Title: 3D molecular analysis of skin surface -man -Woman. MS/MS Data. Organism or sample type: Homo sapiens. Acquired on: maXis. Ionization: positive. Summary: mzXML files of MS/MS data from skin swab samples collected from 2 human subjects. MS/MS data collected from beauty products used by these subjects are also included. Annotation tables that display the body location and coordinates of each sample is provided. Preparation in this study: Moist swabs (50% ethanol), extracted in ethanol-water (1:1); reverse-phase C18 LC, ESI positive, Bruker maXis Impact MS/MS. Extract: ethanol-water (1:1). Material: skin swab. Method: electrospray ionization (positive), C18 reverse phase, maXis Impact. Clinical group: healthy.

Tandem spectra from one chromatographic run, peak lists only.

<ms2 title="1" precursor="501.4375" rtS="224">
<mz>95.9728 105.0693 167.9696 197.9037 227.0505 245.0724 252.9819 273.0272 279.0040 362.9552 371.0631 386.0528 441.1508 442.1565 442.2127 443.1390 470.5454 499.1129</mz>
<intensity>17 19 17 23 16 19 21 15 17 17 19 15 100 63 14 24 18 19</intensity>
</ms2>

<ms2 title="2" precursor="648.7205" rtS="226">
<mz>102.0665 212.9073 249.7861 252.1534 265.1611 269.1157 448.9669 480.9617 486.2783 509.8615 529.3141 533.2401 536.0052 558.5668 588.9296 616.8448 644.3352 646.3824</mz>
<intensity>98 92 56 61 100 62 84 56 70 67 54 64 56 87 59 57 82 95</intensity>
</ms2>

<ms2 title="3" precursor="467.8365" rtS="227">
<mz>143.0712 210.1205 232.1291 243.1611 307.8515 309.1922 322.1998 323.8449 343.8535 391.1048 409.3151 459.9085 460.2731 461.9180 461.9537 462.2530 462.9151 463.2666</mz>
<intensity>62 53 74 52 60 57 52 53 56 50 50 63 86 100 60 93 60 50</intensity>
</ms2>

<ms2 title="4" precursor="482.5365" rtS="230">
<mz>98.1093 144.0727 146.0931 177.1140 199.1228 219.1217 243.1527 265.1742 298.1682 302.1768 314.8596 331.7526 358.8762 453.2608 474.9349 475.2838 476.9207 477.2679</mz>
<intensity>77 70 62 95 66 70 100 79 77 72 72 65 71 65 75 70 65 79</intensity>
</ms2>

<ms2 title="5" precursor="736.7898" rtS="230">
<mz>133.0868 133.1534 288.2461 323.0900 331.1187 337.2149 431.9463 520.1572 533.0197 676.5747 679.9482 681.8902 690.0828 719.9213 733.9342 734.4315 734.9264 736.7832</mz>
<intensity>40 36 29 32 32 30 36 36 31 35 28 28 28 44 100 92 49 31</intensity>
</ms2>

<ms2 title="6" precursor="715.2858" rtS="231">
<mz>133.0868 262.9140 267.1543 337.1966 359.0424 382.7875 397.9146 463.2793 465.9342 491.0465 504.9358 516.3204 540.6960 557.2744 576.1693 646.0689 659.0253 711.9318</mz>
<intensity>81 77 72 68 89 100 67 79 67 67 75 82 70 68 67 68 75 70</intensity>
</ms2>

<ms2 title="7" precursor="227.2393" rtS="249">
<mz>113.9651 144.0129 154.9735 157.1310 169.9871 180.1671 183.0040 184.9499 184.9742 184.9932 186.9520 205.0889 208.1694 209.1553 225.1177</mz>
<intensity>69 69 94 16 92 78 88 80 88 78 67 98 65 74 100</intensity>
</ms2>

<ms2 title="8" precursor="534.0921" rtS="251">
<mz>131.0676 146.0906 155.1012 169.1062 199.1239 221.1370 243.1479 294.8473 309.1839 314.9196 330.2104 332.2021 428.7965 443.0459 500.2517 512.5203 530.8167 531.5688</mz>
<intensity>58 56 61 48 100 99 55 58 89 54 65 50 52 56 68 49 58 63</intensity>
</ms2>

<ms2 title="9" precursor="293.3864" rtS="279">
<mz>125.1227 160.1301 184.0716 189.0423 199.0280 235.1205 273.2274 279.8291 291.1520</mz>
<intensity>44 100 28 23 37 22 43 33 25</intensity>
</ms2>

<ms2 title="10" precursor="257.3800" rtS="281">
<mz>164.9536 180.9508 212.1156 214.9272 214.9797 239.0023</mz>
<intensity>94 67 100 23 98 60</intensity>
</ms2>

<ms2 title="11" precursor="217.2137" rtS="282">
<mz>107.9567 116.9736 142.1115 156.0232 158.9623 159.0802 166.0130 194.9285 215.0760 215.1139</mz>
<intensity>71 100 56 85 63 100 79 12 52 77</intensity>
</ms2>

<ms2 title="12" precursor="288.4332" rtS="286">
<mz>98.9744 116.1078 128.1049 140.1022 153.9472 158.1153 178.9354 192.9553 269.8571 270.8582</mz>
<intensity>60 100 86 88 72 66 92 74 26 66</intensity>
</ms2>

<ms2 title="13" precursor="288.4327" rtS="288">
<mz>113.0557 134.1124 140.1022 150.9671 160.1333 173.0237 175.0362 182.1006 196.9727 207.9800 227.0235 229.0487 230.9529 231.9003 243.0115 243.0580 269.2168 273.2104</mz>
<intensity>75 77 62 72 80 88 67 64 67 77 90 74 85 88 72 69 100 87</intensity>
</ms2>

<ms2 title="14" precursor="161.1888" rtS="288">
<mz>103.9303 116.9498 117.9892 122.9950 128.9508 143.1117 144.0726 151.0649</mz>
<intensity>36 66 91 33 45 93 76 100</intensity>
</ms2>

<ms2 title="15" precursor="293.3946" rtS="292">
<mz>75.0701 127.1113 128.0530 129.0614 135.0033 142.1207 158.9595 160.1327 161.1365 169.1527 170.9951 172.9809 176.0141 194.9420 203.8938 237.1168 273.2112 291.1108</mz>
<intensity>24 19 32 21 21 25 21 100 31 26 22 25 27 27 26 30 41 22</intensity>
</ms2>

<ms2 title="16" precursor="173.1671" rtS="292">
<mz>99.0812 115.0318 116.9798 132.0017 155.0031 158.0027</mz>
<intensity>80 69 73 100 64 80</intensity>
</ms2>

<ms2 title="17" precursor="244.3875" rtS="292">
<mz>128.0282 173.9873 175.1071 202.0370 203.9705 206.1131 214.9997 215.1194 221.0195 242.2860</mz>
<intensity>80 72 61 100 54 80 83 87 61 54</intensity>
</ms2>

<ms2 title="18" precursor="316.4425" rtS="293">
<mz>107.0714 134.0917 149.0552 184.8578 192.9801 196.9782 197.1873 240.2740 250.2559 253.8433 257.1128 271.9169 280.2599 280.3050 281.2617 283.9680 308.6863 314.2100</mz>
<intensity>17 18 17 20 20 17 18 17 20 21 17 19 100 20 28 18 20 17</intensity>
</ms2>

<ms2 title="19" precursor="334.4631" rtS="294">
<mz>131.9117 151.0086 233.0774 244.9944 246.8229 250.1477 253.2508 262.9525 264.9503 267.1606 267.9026 269.0339</mz>
<intensity>11 86 18 80 39 36 61 100 50 68 68 77</intensity>
</ms2>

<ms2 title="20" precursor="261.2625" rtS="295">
<mz>112.9626 131.0015 142.9737 166.9499 173.0281 173.0490 178.0395 180.0310 200.0200 221.1143 223.0387 227.8728 230.8985 232.0974 242.1530 259.1114</mz>
<intensity>76 58 52 44 86 18 66 100 82 82 39 77 68 31 53 77</intensity>
</ms2>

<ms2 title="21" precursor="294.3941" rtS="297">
<mz>83.9502 142.1231 153.0399 160.1334 193.9875 206.1589 241.1909 248.0154 275.1585 275.9413 278.9706 291.2195</mz>
<intensity>100 55 52 67 63 45 64 77 47 66 59 53</intensity>
</ms2>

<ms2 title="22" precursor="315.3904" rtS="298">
<mz>141.9830 149.0562 154.8172 159.1199 180.9155 199.0949 206.0872 212.0860 242.0660 259.9118 280.2546 313.1735</mz>
<intensity>61 50 19 11 76 50 100 48 89 83 83 37</intensity>
</ms2>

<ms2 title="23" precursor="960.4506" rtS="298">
<mz>88.0368 135.0009 190.1186 291.1139 305.1477 356.9860 382.9814 396.9775 713.7772 759.3940 764.8322 790.9986 793.5021 830.3652 841.7455 844.9872 895.8140 910.8068</mz>
<intensity>42 100 53 44 39 37 31 33 38 32 42 59 32 32 52 47 35 41</intensity>
</ms2>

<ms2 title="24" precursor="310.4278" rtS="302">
<mz>106.0280 220.9929 228.9402 236.8870 237.1076 255.0907 255.9941 258.8546 308.2320</mz>
<intensity>90 53 90 58 100 98 100 90 93</intensity>
</ms2>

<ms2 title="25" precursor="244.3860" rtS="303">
<mz>95.0820 105.0489 130.0172 130.9582 160.9855 162.2122 171.1200 173.1013 184.0876 201.1358 204.9635</mz>
<intensity>44 50 33 22 40 50 41 33 19 31 100</intensity>
</ms2>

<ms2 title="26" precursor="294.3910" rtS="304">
<mz>94.0121 108.9948 110.0943 160.1312 175.0072 184.8470 193.9959 203.0253 211.9472 219.1392 249.1417 251.2315</mz>
<intensity>26 34 27 100 27 32 32 32 26 32 17 26</intensity>
</ms2>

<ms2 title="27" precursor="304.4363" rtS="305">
<mz>100.9458 177.1512 187.0557 187.0775 211.0560 233.0046 238.1076 242.2521 256.2538 268.2675 286.1518 287.2771</mz>
<intensity>62 15 51 60 58 76 75 65 85 78 100 55</intensity>
</ms2>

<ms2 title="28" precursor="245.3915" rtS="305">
<mz>103.0740 148.0136 151.0086 159.0173 168.9147 175.0361 176.9923 184.0633 226.9126 240.0490</mz>
<intensity>84 80 62 100 84 72 48 96 46 62</intensity>
</ms2>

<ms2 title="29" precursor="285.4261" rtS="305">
<mz>125.0959 143.1021 173.1118 191.9780 224.2408 225.9395 242.2304 243.0022 244.2662 247.2139 263.0009 279.0172 283.1974</mz>
<intensity>81 90 37 15 75 52 100 94 65 23 98 94 65</intensity>
</ms2>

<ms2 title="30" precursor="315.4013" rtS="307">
<mz>133.9834 141.0908 202.9602 230.9831 257.1096 263.8664 313.1880</mz>
<intensity>63 63 71 100 48 52 42</intensity>
</ms2>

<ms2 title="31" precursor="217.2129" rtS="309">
<mz>91.0569 133.1004 166.0101 177.0054 178.0181 190.0803 192.0275 215.0814</mz>
<intensity>71 91 90 100 51 61 53 90</intensity>
</ms2>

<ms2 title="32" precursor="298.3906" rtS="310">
<mz>133.1032 164.0572 213.0203 214.8947 215.9080 217.8596 235.2300 236.1556 239.1987 239.2325 251.1021 256.2647 257.2478 258.2466 259.0082 275.2574 280.2648 293.3319</mz>
<intensity>79 67 47 36 59 70 40 67 73 50 73 53 100 41 59 63 79 17</intensity>
</ms2>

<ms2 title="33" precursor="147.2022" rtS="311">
<mz>83.0792 98.9604 99.8969 103.9525 104.0093 105.0570 106.0587 110.0985 119.0919 120.1059 121.0860 128.9846 131.9574 132.0694 132.9604 133.9592 138.1237 144.9834</mz>
<intensity>12 28 60 100 19 34 53 36 9 34 47 41 44 46 42 40 52 33</intensity>
</ms2>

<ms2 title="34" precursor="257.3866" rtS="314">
<mz>103.0739 131.0014 145.9198 168.1939 169.0130 176.9578 192.9994 218.0830 241.1414 245.8111 255.1066</mz>
<intensity>56 76 13 67 60 78 58 58 73 100 56</intensity>
</ms2>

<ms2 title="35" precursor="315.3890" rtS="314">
<mz>95.0839 163.1411 254.1445 257.0585 257.1064 263.2461 268.0784 281.2573 282.2538 297.8992 299.2883 307.1778 313.2830 313.3252</mz>
<intensity>19 65 61 91 65 41 78 70 100 56 76 33 98 28</intensity>
</ms2>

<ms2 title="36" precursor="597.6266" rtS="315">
<mz>113.1001 155.0427 177.1193 213.1075 233.1685 273.9879 309.8900 336.9185 337.0975 372.7013 387.2223 482.9050 500.1755 505.9417 533.9336 538.1166 555.6543 595.3618</mz>
<intensity>84 100 84 70 64 78 84 66 80 80 62 84 72 81 62 64 81 81</intensity>
</ms2>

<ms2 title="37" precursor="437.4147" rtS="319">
<mz>171.0942 204.8869 291.8994 312.7835 321.2115 338.9419 366.8858 367.3472 372.9171 376.9665 389.2774 406.6548 409.2028 409.6779 412.9466 430.4589 435.2030 435.2767</mz>
<intensity>79 29 60 62 44 38 86 21 51 62 17 71 57 46 40 100 30 89</intensity>
</ms2>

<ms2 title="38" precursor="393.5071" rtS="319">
<mz>250.9985 268.2613 281.1255 298.9511 300.9641 313.1708 318.2016 335.3213 337.1018 339.0591 353.1512 391.1832 391.3846 391.8728</mz>
<intensity>62 74 66 50 74 84 32 68 64 100 64 62 72 72</intensity>
</ms2>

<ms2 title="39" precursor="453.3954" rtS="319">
<mz>225.1031 282.1473 291.8859 295.1551 298.9412 303.9401 334.9643 361.2214 364.0709 366.9583 368.9392 383.3095 393.2093 393.3040 403.3352 413.1367 415.0925 450.1780</mz>
<intensity>89 74 56 100 68 77 74 75 58 58 56 93 60 58 63 74 72 63</intensity>
</ms2>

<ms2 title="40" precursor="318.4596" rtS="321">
<mz>131.9277 226.8946 228.9945 230.0677 238.0523 276.1100 290.3408 292.8552 300.2880 301.2883 316.2254 316.3109 316.8893</mz>
<intensity>32 53 30 39 33 61 8 10 44 51 100 97 19</intensity>
</ms2>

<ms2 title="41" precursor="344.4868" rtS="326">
<mz>110.1027 189.1625 203.1047 210.0339 226.2446 242.2459 267.2711 273.9551 278.2853 290.3069 291.2705 302.1316 307.7990 308.2935 309.3009 326.3029 327.3128 342.2060</mz>
<intensity>8 10 11 11 9 10 9 10 9 10 12 9 10 100 19 15 12 8</intensity>
</ms2>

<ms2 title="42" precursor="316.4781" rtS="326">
<mz>102.9649 106.0852 125.0981 162.9226 284.2968 308.9416 314.3405</mz>
<intensity>59 70 100 32 86 24 44</intensity>
</ms2>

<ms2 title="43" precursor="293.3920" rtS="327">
<mz>110.9520 140.1022 160.1337 161.1395 175.9904 185.0121 186.0094 214.0759 215.0552 216.8565 217.8891 247.8901 253.0704 253.1363 274.2219</mz>
<intensity>37 32 100 50 41 48 15 39 31 36 4 26 30 43 28</intensity>
</ms2>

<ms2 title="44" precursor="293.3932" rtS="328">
<mz>102.0885 117.9979 133.0614 137.9625 140.1046 160.1340 161.1345 162.1337 191.1491 273.2149 275.1949 291.0770</mz>
<intensity>18 24 23 23 24 100 27 25 5 16 21 6</intensity>
</ms2>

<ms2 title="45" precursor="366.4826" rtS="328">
<mz>134.9987 167.8871 233.9167 249.1448 275.8158 281.2052 299.9601 301.1122 308.9801 344.1634</mz>
<intensity>80 89 82 100 71 84 87 71 80 80</intensity>
</ms2>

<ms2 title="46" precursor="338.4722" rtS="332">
<mz>83.9466 98.0639 148.0186 161.1523 172.9523 177.1274 186.0312 232.9652 257.1034 258.1574 259.0918 289.0067 293.1858 312.3683 321.3184 336.0940 336.2618 336.3604</mz>
<intensity>76 64 69 74 79 64 72 88 69 76 100 76 76 67 84 69 66 88</intensity>
</ms2>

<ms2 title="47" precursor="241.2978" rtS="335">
<mz>135.0034 152.9269 158.0253 161.9793 172.0924 174.0085 194.0320 199.0447 200.1298 223.1755 225.0164 239.1190 239.1590</mz>
<intensity>100 76 89 76 67 72 30 70 98 67 69 37 59</intensity>
</ms2>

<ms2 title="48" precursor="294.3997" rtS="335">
<mz>100.0741 102.0906 116.1014 121.0280 140.1070 142.1208 160.1324 160.1737 160.8013 163.1082 205.0064 209.0604 233.1384 235.1235 253.9640 255.2594 274.2188 276.0671</mz>
<intensity>38 53 30 47 10 23 100 25 12 18 51 37 42 42 31 56 54 59</intensity>
</ms2>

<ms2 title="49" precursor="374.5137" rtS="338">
<mz>104.9165 129.0887 149.0589 150.9623 175.0178 210.0456 247.1984 254.7637 255.2299 256.1854 256.2349 267.3364 277.1195 287.0345 292.9269 304.9016 310.7632 358.1720</mz>
<intensity>8 8 9 10 8 8 7 9 100 9 16 7 8 9 7 8 8 8</intensity>
</ms2>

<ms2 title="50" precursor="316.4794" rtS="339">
<mz>105.0448 135.0021 142.1516 147.8587 149.0612 185.0202 189.1926 224.8938 229.7478 235.1843 249.9746 258.9282 261.0747 274.0341 281.2452 297.2998 298.3114 308.0923</mz>
<intensity>64 92 54 74 100 72 69 67 57 54 56 64 86 82 69 74 54 83</intensity>
</ms2>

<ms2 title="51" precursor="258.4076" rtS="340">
<mz>181.1592 185.1039 186.9793 214.8188 217.1230 218.7474 221.9314 223.0457 229.0997 239.1432 240.2668 240.9926 242.8344 243.1198 246.8040 255.0938 256.2997</mz>
<intensity>21 21 13 38 27 23 28 33 24 24 100 36 13 24 19 28 20</intensity>
</ms2>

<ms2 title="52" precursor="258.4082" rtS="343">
<mz>98.9703 104.0884 109.1027 117.0874 123.1119 184.7847 195.9127 215.0318 225.1026 241.1722 248.9185 256.3017</mz>
<intensity>68 85 86 88 64 44 85 36 71 71 46 100</intensity>
</ms2>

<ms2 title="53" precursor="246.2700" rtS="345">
<mz>100.9917 107.9585 112.9794 132.9856 142.8522 143.9960 153.0768 188.9408 195.0725 203.1131 203.1358 204.9662 206.9910 207.0196 222.1953 244.1541 244.2256</mz>
<intensity>71 64 76 76 54 79 68 57 100 21 62 83 64 32 67 75 67</intensity>
</ms2>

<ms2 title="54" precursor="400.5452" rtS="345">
<mz>119.0853 233.1320 276.9104 281.2480 283.2708 312.8780 324.9807 330.9770 332.9419 335.1530 338.3114 341.0362 351.8654 354.9252 366.2146 395.2353 397.3307 398.1045</mz>
<intensity>63 75 52 100 82 57 75 98 52 48 60 60 65 57 65 77 48 66</intensity>
</ms2>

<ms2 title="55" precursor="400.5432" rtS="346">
<mz>107.0919 113.0662 120.1015 121.1001 148.9592 160.9652 196.9279 207.9712 221.9612 281.2461 282.2492 286.9870 332.8258 341.2047 352.1529 377.7737 397.7791 398.7003</mz>
<intensity>20 27 26 22 30 28 25 20 25 100 51 27 21 17 18 23 21 19</intensity>
</ms2>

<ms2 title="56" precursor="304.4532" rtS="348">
<mz>91.0556 115.0339 155.8787 201.0708 212.2310 215.9781 235.0987 244.1416 259.1330 297.2571</mz>
<intensity>40 74 68 87 98 49 100 72 96 55</intensity>
</ms2>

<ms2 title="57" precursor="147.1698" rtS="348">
<mz>100.9297 103.9565 104.0052 105.9521 111.1008 120.1102 121.0935 121.9687 122.0237 123.9611 128.9484 131.9276 131.9619 132.0640 133.9585 138.1143 138.9997 144.9827</mz>
<intensity>26 28 32 50 53 39 48 81 46 32 37 36 54 100 87 45 49 77</intensity>
</ms2>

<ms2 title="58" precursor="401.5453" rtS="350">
<mz>117.0896 258.0421 281.2462 284.0485 285.3176 299.2470 305.2906 308.0468 315.0252 320.8581 345.1902 381.1655 390.0900 395.7816 399.2410</mz>
<intensity>29 45 100 20 9 22 33 34 34 16 8 34 16 39 33</intensity>
</ms2>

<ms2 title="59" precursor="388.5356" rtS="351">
<mz>137.1342 225.7992 244.9231 249.2299 267.1642 268.9658 269.2432 270.2465 273.1623 336.7950 341.0516 346.1859 351.6982 386.9059</mz>
<intensity>51 40 56 60 65 70 100 60 53 11 74 93 65 47</intensity>
</ms2>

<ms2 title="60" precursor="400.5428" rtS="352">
<mz>95.0859 110.1048 141.0719 181.1567 188.8206 225.7959 229.9711 234.2911 245.0692 261.0233 281.2454 296.1983 302.9657 316.1954 330.9555 341.2570 367.0417 384.3617</mz>
<intensity>21 20 18 19 22 19 26 19 22 31 100 21 19 21 28 20 24 21</intensity>
</ms2>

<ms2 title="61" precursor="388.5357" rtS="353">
<mz>135.0010 152.0790 177.1140 188.8642 201.9635 249.0065 265.0117 269.2444 269.2819 270.2505 271.2479 297.0995 299.9978 318.9042 350.7056 362.2653 369.8373 386.7682</mz>
<intensity>20 14 20 14 22 14 14 100 21 23 18 14 28 15 19 19 15 14</intensity>
</ms2>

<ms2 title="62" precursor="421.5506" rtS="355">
<mz>116.0714 233.9563 246.9262 280.9918 289.1520 296.3011 310.9069 316.2557 318.2759 337.1599 341.2314 345.1054 355.1243 360.1384 364.3364 379.7064 401.2316 418.9850</mz>
<intensity>7 45 66 11 100 40 35 51 55 32 40 16 77 6 40 15 54 30</intensity>
</ms2>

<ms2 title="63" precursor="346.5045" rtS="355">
<mz>162.8947 235.2276 265.0962 273.0535 289.1545 301.0570 302.9104 305.0718 307.1711 309.2706 310.3002 327.8967 328.3220 328.3652</mz>
<intensity>40 35 41 29 100 50 17 25 22 17 16 36 34 13</intensity>
</ms2>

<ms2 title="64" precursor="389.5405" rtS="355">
<mz>209.8206 269.2497 270.2448 288.1852 289.1553 300.9466 313.8963 321.1649 323.3760 333.2219 354.2212 370.2012 374.8097 387.2736 387.7985</mz>
<intensity>81 100 37 10 56 64 64 71 64 17 52 75 8 37 52</intensity>
</ms2>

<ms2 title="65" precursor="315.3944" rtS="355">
<mz>109.0654 116.0778 118.9400 169.8808 216.9855 221.1469 236.0947 240.2186 244.9977 272.2026 277.0664 277.2221 278.0443 286.1519 287.8981 296.2977 313.1459 313.2022</mz>
<intensity>87 98 80 72 81 70 85 76 74 81 76 69 76 81 87 69 76 100</intensity>
</ms2>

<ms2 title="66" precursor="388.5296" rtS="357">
<mz>122.0941 156.8915 167.0292 204.0074 255.2309 256.2392 257.2339 269.2505 297.8819 299.0056 300.9255 327.2553 330.2389 339.3407 353.2628 357.3543 365.3622 373.2854</mz>
<intensity>33 33 49 42 100 37 38 46 53 40 35 39 35 58 43 37 55 48</intensity>
</ms2>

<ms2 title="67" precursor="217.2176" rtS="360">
<mz>101.9115 128.1272 128.9845 158.9869 160.1028 169.9557 174.7964 174.9884 176.0287 183.0979 200.1407 215.1221</mz>
<intensity>66 20 47 19 45 38 46 100 54 45 56 11</intensity>
</ms2>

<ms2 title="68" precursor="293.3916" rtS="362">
<mz>79.8769 119.9554 123.9700 142.1230 160.1309 161.1369 195.0948 229.9529 240.9591 273.2177 274.2151 291.1888 291.2228</mz>
<intensity>67 48 15 40 94 64 38 59 64 48 100 42 60</intensity>
</ms2>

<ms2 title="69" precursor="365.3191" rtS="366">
<mz>146.8537 167.9177 193.9235 219.8434 233.0740 250.9220 261.9656 277.9873 297.9503 305.2310 308.8606 323.2286 323.9588 327.1938 341.2306 363.1136 363.1553 363.2084</mz>
<intensity>60 69 42 55 56 55 53 93 60 71 73 78 100 66 45 67 76 66</intensity>
</ms2>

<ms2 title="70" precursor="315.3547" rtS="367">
<mz>85.8697 113.0618 198.1021 219.9319 223.1036 234.2937 271.9361 272.0116 277.2115 299.1639 313.2417 313.3177</mz>
<intensity>25 100 58 35 46 14 67 97 53 84 89 77</intensity>
</ms2>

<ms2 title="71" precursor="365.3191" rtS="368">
<mz>97.8984 135.0033 195.7958 205.0147 227.0773 249.2954 257.1573 264.9534 276.9833 289.9508 299.0748 304.3663 304.9776 311.1838 325.0847 327.1941 347.9498 363.2354</mz>
<intensity>71 79 79 83 96 87 79 85 69 79 94 88 71 79 85 71 92 100</intensity>
</ms2>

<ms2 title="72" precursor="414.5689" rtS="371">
<mz>173.8480 226.1276 269.9155 277.9410 281.2515 281.9026 293.9590 295.2639 297.2673 300.9840 323.2323 324.2240 333.1414 357.1454 364.2446 368.9153 371.1506 411.3459</mz>
<intensity>40 56 55 64 46 38 70 100 38 42 30 53 38 65 42 38 54 46</intensity>
</ms2>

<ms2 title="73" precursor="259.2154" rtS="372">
<mz>112.9878 136.9382 177.0158 200.8816 202.1810 219.0092 221.1937 245.0625 257.0992 257.2473</mz>
<intensity>47 56 100 66 60 63 62 57 41 75</intensity>
</ms2>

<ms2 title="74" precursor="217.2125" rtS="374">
<mz>132.0808 141.0316 151.9121 158.9594 172.8945 177.0001 192.1488</mz>
<intensity>73 98 80 51 88 73 100</intensity>
</ms2>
